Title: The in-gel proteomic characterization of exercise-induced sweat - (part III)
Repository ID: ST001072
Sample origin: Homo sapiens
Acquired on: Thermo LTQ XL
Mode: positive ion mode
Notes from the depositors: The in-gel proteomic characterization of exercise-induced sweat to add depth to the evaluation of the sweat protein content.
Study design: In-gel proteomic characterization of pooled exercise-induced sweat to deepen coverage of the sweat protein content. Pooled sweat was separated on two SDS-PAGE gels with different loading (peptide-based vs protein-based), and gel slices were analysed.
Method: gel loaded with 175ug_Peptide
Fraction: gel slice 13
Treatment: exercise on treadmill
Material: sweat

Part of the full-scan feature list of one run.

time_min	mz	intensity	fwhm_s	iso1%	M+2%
5.62	486.799	5.1e2	14	-	-
5.75	465.788	5.2e2	11	-	-
5.75	351.876	4.8e2	16	-	-
5.78	452.882	6.2e2	12	-	-
5.78	388.887	4.7e2	12	-	-
5.83	372.880	7.1e2	54	-	-
5.83	430.095	6.4e2	16	-	-
5.88	476.003	6.9e2	40	-	-
5.93	504.811	4.4e2	11	-	-
5.98	378.879	6.9e2	30	-	-
6.01	506.857	7.9e2	19	-	-
6.03	373.924	4.5e2	16	-	-
6.06	504.777	4.5e2	13	-	-
6.09	372.859	7.5e2	26	-	-
6.09	350.864	5.5e2	20	-	-
6.09	371.316	4.3e2	11	-	-
6.12	377.883	6.6e2	17	-	-
6.14	354.846	4.1e2	18	-	-
6.17	352.860	4.9e2	24	-	-
6.19	387.910	7.3e2	25	-	-
6.19	430.838	6.4e2	26	-	-
6.19	366.849	5.5e2	34	-	-
6.19	375.853	4.8e2	15	-	-
6.29	446.864	6.4e2	29	-	-
6.29	460.952	6.3e2	88	-	-
6.29	375.916	5.9e2	24	-	-
6.31	374.831	5.2e2	31	-	-
6.31	358.873	5.1e2	28	-	-
6.33	418.868	7.1e2	24	-	-
6.88	432.085	5.0e2	30	-	-
6.88	357.050	4.3e2	26	-	-
6.96	416.042	5.9e2	54	-	-
6.96	477.000	5.3e2	50	-	-
6.96	1521.860	5.2e2	39	-	-
6.96	491.052	4.8e2	16	-	-
6.96	446.119	4.3e2	30	-	-
6.96	375.078	3.4e2	36	-	-
7.01	357.073	8.6e2	274	-	-
7.01	366.140	8.3e2	32	-	-
7.01	384.150	6.3e2	16	-	-
7.01	689.211	5.4e2	26	-	-
7.01	373.098	5.0e2	50	-	-
7.01	447.117	3.6e2	18	-	-
7.01	428.891	3.2e2	19	-	-
7.06	361.032	7.0e2	74	-	-
7.06	374.081	6.2e2	32	-	-
7.06	534.970	5.7e2	18	-	-
7.06	394.347	4.5e2	21	-	-
7.06	447.099	3.2e2	16	-	-
7.06	684.256	3.2e2	15	-	-
7.09	399.006	9.9e2	74	-	-
7.09	367.993	6.1e2	38	-	-
7.09	432.885	5.2e2	54	-	-
7.09	359.063	4.3e2	18	-	-
7.09	370.122	3.9e2	26	-	-
7.09	682.900	3.2e2	7	-	-
7.12	402.982	6.3e2	68	-	-
7.12	476.002	5.8e2	18	-	-
7.15	475.378	8.8e2	23	41	-
7.25	406.132	4.7e3	22	12	-
7.25	527.158	1.0e3	30	-	-
7.32	366.176	4.1e3	22	-	-
7.32	365.106	3.0e3	20	-	-
7.32	413.267	2.7e3	32	44	-
7.32	390.138	1.1e3	14	-	-
7.32	371.316	8.7e2	16	-	-
7.32	391.285	5.6e2	22	-	-
7.39	388.122	7.5e3	14	-	-
7.39	393.298	3.9e3	145	24	-
7.39	441.298	1.0e3	32	-	-
7.49	354.884	3.6e3	44	-	-
7.49	442.831	1.9e3	34	-	-
7.49	542.835	1.0e3	25	-	-
7.58	381.866	2.7e3	63	-	-
7.58	636.788	2.3e3	24	-	-
7.58	472.904	1.8e3	243	-	-
7.58	534.867	1.6e3	62	-	-
7.58	717.806	1.4e3	109	-	-
7.58	653.815	1.4e3	92	-	-
7.58	562.899	1.2e3	53	-	-
7.58	682.817	6.9e2	59	-	-
7.74	590.868	3.4e3	196	-	-
7.74	573.842	2.9e3	63	-	-
7.74	585.913	1.7e3	119	-	-
7.74	517.817	1.1e3	43	-	-
7.74	543.775	7.9e2	76	-	-
7.74	448.848	7.5e2	176	-	-
7.74	480.863	5.7e2	57	-	-
7.74	749.810	5.4e2	94	-	-
7.89	423.837	1.1e3	234	-	-
7.89	478.867	5.9e2	48	-	-
8.05	491.848	2.0e3	253	-	-
8.05	415.919	6.6e2	123	-	-
8.05	943.775	5.2e2	67	-	-
8.21	497.865	1.5e3	142	-	-
8.21	514.844	8.2e2	219	-	-
8.21	475.379	7.9e2	210	-	-
8.21	405.953	6.5e2	67	-	-
8.21	372.102	6.3e2	190	-	-
8.21	415.864	6.1e2	143	-	-
